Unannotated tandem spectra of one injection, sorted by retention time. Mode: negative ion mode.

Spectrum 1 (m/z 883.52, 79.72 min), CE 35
255.21 5
329.31 100
330.28 15
391.30 6
465.27 30
466.37 6
553.37 14
554.51 3
571.44 13
627.31 28
628.45 7
645.37 5
721.52 15
722.49 3

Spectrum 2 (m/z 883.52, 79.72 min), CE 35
255.13 7
329.26 100
330.31 70
331.36 8
391.29 7
465.33 27
466.29 29
553.41 10
554.41 15
571.38 9
572.37 14
627.42 26
628.41 27
722.43 15

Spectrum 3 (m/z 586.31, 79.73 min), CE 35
526.32 100

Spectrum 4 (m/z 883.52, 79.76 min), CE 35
255.28 6
329.27 100
330.26 13
391.20 6
465.30 47
466.46 6
553.37 15
571.44 12
572.30 5
627.33 43
628.38 8
645.47 8
721.41 14
722.52 5

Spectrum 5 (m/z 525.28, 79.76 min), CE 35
191.21 4
196.07 6
214.10 4
229.20 6
249.26 2
283.30 79
284.38 17
327.28 100
328.26 20

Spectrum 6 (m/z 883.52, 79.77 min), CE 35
255.31 9
329.29 100
330.36 67
331.39 12
392.19 8
465.33 28
466.28 29
553.42 12
554.35 16
571.39 10
572.41 15
627.42 27
628.38 36
722.53 15

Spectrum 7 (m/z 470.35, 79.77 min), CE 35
272.92 2
281.30 17
287.14 2
372.46 2
394.17 3
427.28 9
430.26 5
432.35 5
434.17 100
435.31 13
448.73 3
452.27 7
453.18 5
455.40 9

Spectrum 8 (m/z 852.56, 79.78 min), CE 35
526.31 6
721.32 8
792.58 100

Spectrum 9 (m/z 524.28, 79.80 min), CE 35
191.18 5
196.09 6
214.06 5
229.23 8
283.26 77
284.23 24
327.28 100
328.32 44

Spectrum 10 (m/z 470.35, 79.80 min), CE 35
141.90 6
161.15 4
281.42 30
287.21 3
326.98 3
343.01 4
349.40 3
400.31 3
432.25 14
433.67 11
434.34 100
435.41 9
452.31 15
455.37 9

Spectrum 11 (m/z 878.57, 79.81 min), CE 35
747.60 7
818.53 100

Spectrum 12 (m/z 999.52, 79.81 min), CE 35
629.67 9
774.48 62
813.74 59
827.53 34
863.71 46
865.48 16
883.81 17
919.86 25
939.71 57
963.23 10
977.84 35
980.68 100

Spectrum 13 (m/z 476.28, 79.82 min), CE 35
279.31 100
440.26 4

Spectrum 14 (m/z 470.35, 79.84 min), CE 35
152.94 7
222.96 6
244.96 4
281.37 45
329.17 5
371.28 5
377.32 5
386.99 4
413.16 4
426.35 7
434.36 100
435.39 26
452.13 18
455.20 4

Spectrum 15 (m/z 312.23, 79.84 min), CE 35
169.10 7
171.15 9
181.13 8
197.13 31
198.14 11
199.09 13
200.18 7
211.09 31
212.18 23
227.02 6
275.20 12
276.34 14
293.25 100
294.24 95

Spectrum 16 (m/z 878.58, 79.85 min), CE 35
747.40 7
818.54 100

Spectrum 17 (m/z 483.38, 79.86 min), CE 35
378.44 8
423.47 100
448.34 8

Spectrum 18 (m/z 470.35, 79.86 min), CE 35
141.81 11
241.15 11
255.40 21
281.28 20
389.16 13
391.26 31
408.39 21
425.33 16
428.43 22
433.14 16
434.29 35
435.25 100
436.19 47
453.04 26

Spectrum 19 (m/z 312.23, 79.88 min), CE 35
169.11 8
171.09 7
181.17 8
197.10 31
198.11 19
199.09 16
200.17 7
201.09 7
211.15 35
212.15 20
275.20 9
276.21 14
293.30 100
294.25 88

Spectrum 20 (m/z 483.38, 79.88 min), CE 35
378.34 5
423.44 100
448.26 5

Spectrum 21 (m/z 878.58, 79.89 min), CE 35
747.60 4
818.55 100
819.52 2

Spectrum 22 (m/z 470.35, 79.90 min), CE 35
255.37 31
273.12 11
351.29 22
352.11 13
353.20 34
389.39 19
391.23 100
427.35 17
434.12 46
435.30 92
436.29 43
453.32 41
454.35 11
455.18 11

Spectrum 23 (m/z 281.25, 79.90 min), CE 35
97.03 12
127.09 7
162.98 17
237.04 88
237.86 35
238.99 25
243.95 18
244.90 36
245.85 83
251.30 8
253.04 14
263.04 100
264.26 7
265.11 31

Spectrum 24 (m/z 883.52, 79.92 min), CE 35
255.26 7
293.30 2
329.28 100
391.33 9
409.11 3
465.36 34
553.45 11
571.39 12
627.41 30
645.36 4
721.56 15

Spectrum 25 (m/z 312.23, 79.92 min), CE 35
169.14 6
171.09 13
181.15 6
197.07 31
198.15 13
199.12 14
201.16 5
211.14 28
212.14 15
227.15 6
275.29 11
276.37 8
293.27 100
294.24 79

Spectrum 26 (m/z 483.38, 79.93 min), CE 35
378.43 8
423.42 100
448.31 4

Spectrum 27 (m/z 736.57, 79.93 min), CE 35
297.12 44
311.45 100
319.32 19
427.26 28
556.27 22
575.46 55
640.57 62
646.71 19
655.52 30
672.47 25
681.58 60
690.25 35
708.61 43
718.34 45

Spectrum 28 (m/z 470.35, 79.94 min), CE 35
240.87 19
255.50 18
282.38 26
287.19 21
389.41 20
391.27 67
397.41 15
427.31 33
430.58 13
433.24 19
434.26 70
435.33 100
436.35 80
453.35 31

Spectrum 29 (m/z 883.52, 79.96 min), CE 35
255.33 5
329.33 100
391.26 7
465.26 33
553.32 15
571.37 13
627.32 29
721.39 13

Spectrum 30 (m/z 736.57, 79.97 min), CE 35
266.14 24
279.39 53
311.52 80
376.57 38
385.21 45
453.30 35
480.19 28
662.47 59
676.54 21
677.33 100
686.57 70
701.14 47
718.47 25
719.71 19

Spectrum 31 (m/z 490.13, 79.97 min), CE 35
452.26 3
454.22 100

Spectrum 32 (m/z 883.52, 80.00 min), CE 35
255.31 4
293.48 2
297.18 3
329.29 100
391.20 7
465.26 34
553.37 20
571.48 11
627.33 25
645.35 4
721.49 18

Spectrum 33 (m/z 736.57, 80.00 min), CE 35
277.37 79
297.09 13
310.87 22
392.31 43
486.86 19
498.28 17
612.69 12
625.79 25
626.67 19
638.58 14
645.80 14
662.31 27
718.39 100
736.18 19

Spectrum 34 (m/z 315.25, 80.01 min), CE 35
183.19 4
199.14 15
229.16 2
267.19 2
279.28 16
293.28 7
294.63 2
295.30 27
297.24 100

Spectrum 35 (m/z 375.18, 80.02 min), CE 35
183.10 35
191.10 8
245.18 21
247.11 7
263.18 77
277.36 5
293.22 69
295.28 81
357.28 100

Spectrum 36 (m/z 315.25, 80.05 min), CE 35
155.25 2
181.09 2
183.19 4
199.20 11
229.13 2
279.37 14
293.31 6
295.31 27
297.28 100

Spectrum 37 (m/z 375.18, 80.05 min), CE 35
183.10 36
191.11 17
245.21 17
247.14 5
263.14 92
277.32 5
293.26 79
295.35 86
309.27 2
311.28 4
338.85 2
357.23 100

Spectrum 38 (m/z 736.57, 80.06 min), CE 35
280.33 16
456.24 27
465.27 23
500.37 33
576.28 20
640.54 19
677.76 100
679.58 29
683.78 16
693.37 97
694.05 17
719.64 60
720.91 33
722.43 31

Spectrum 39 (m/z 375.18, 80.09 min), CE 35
183.09 31
191.06 14
245.10 19
247.14 5
263.17 100
277.28 7
293.32 67
295.24 88
311.24 4
357.21 87

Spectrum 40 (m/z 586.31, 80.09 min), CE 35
526.32 100

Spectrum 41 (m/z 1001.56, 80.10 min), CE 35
610.50 29
721.79 12
776.25 9
877.82 16
905.44 14
921.51 25
929.88 5
961.49 100
982.98 12

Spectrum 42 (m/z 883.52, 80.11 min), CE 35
255.24 6
297.15 3
329.26 100
330.33 14
391.25 8
465.25 31
466.36 8
553.43 12
554.41 3
571.44 13
627.36 29
628.45 7
721.49 14
722.53 4

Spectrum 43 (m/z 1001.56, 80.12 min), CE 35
477.38 28
737.63 11
741.68 50
749.73 49
803.45 58
901.96 90
921.53 100
940.68 39
983.16 29
983.87 13

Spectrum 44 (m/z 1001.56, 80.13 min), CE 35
483.43 100
500.35 75
501.16 80
934.84 43
943.71 23
984.11 99

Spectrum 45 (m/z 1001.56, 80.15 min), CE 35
500.15 14
775.67 37
921.66 100
941.64 15
943.60 7
945.45 54
956.64 53
957.54 28
979.29 26

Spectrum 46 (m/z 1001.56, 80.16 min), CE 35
738.47 72
883.58 100
884.83 32
940.42 32
950.73 26

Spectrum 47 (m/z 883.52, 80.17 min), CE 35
255.26 5
329.27 100
330.32 14
391.30 10
465.27 40
466.34 9
553.47 10
554.41 4
571.40 17
572.29 4
627.31 28
628.35 6
645.27 4
721.47 11

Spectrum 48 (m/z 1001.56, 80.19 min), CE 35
568.84 53
760.56 59
838.62 35
848.14 50
854.90 35
872.26 75
922.66 64
956.34 100

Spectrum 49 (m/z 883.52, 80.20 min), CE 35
255.39 8
329.26 100
330.35 12
391.27 10
465.24 39
466.39 9
553.35 13
571.42 17
572.45 5
627.27 30
628.18 7
645.45 5
721.58 10
722.63 3

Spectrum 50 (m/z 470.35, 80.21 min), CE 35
202.83 5
253.07 3
289.53 5
301.20 3
313.57 3
337.63 5
372.19 3
377.14 3
426.19 15
427.54 4
429.71 4
434.23 100
455.30 4
461.40 10

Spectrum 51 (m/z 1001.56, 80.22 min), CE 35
691.20 31
716.36 61
848.51 84
883.39 98
923.69 100
957.26 33
974.02 47

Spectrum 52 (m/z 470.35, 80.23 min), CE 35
167.02 6
215.89 4
217.84 3
229.99 5
259.19 4
281.16 10
369.32 3
380.26 3
427.16 10
430.27 17
432.43 4
434.28 100
435.37 4
451.85 14

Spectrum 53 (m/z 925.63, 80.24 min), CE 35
283.58 29
330.60 21
343.48 14
483.35 20
559.17 27
599.26 22
613.98 24
641.63 17
717.49 19
742.02 13
854.94 16
863.58 41
865.88 100
866.79 21

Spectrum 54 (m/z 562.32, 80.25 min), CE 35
502.35 100

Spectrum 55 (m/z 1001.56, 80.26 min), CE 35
651.02 60
716.36 67
735.81 63
883.66 100
925.67 88
967.29 70

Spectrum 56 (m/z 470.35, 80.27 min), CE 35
219.83 5
245.25 4
301.11 6
334.17 5
356.89 5
385.24 4
411.46 8
413.20 5
424.18 5
426.38 4
434.36 100
442.53 4
448.27 5
455.34 10

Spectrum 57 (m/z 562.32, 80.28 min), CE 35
502.35 100

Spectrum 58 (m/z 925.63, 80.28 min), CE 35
283.46 39
289.29 90
329.20 44
331.40 39
343.32 100
419.49 49
439.89 46
641.29 43
745.43 35
794.60 39
805.81 64
866.70 81
881.12 43
889.60 98

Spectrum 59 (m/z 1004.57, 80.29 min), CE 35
423.39 24
503.15 53
716.58 10
858.46 96
899.72 15
924.81 100
943.86 28

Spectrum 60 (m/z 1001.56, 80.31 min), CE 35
671.53 14
800.50 21
923.42 100
938.19 20

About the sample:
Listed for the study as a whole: food metagenome, blank sample
Mass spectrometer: LTQ-FT (Thermo Fisher Scientific)
This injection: food: Pork hum; organism: food metagenome
Dataset: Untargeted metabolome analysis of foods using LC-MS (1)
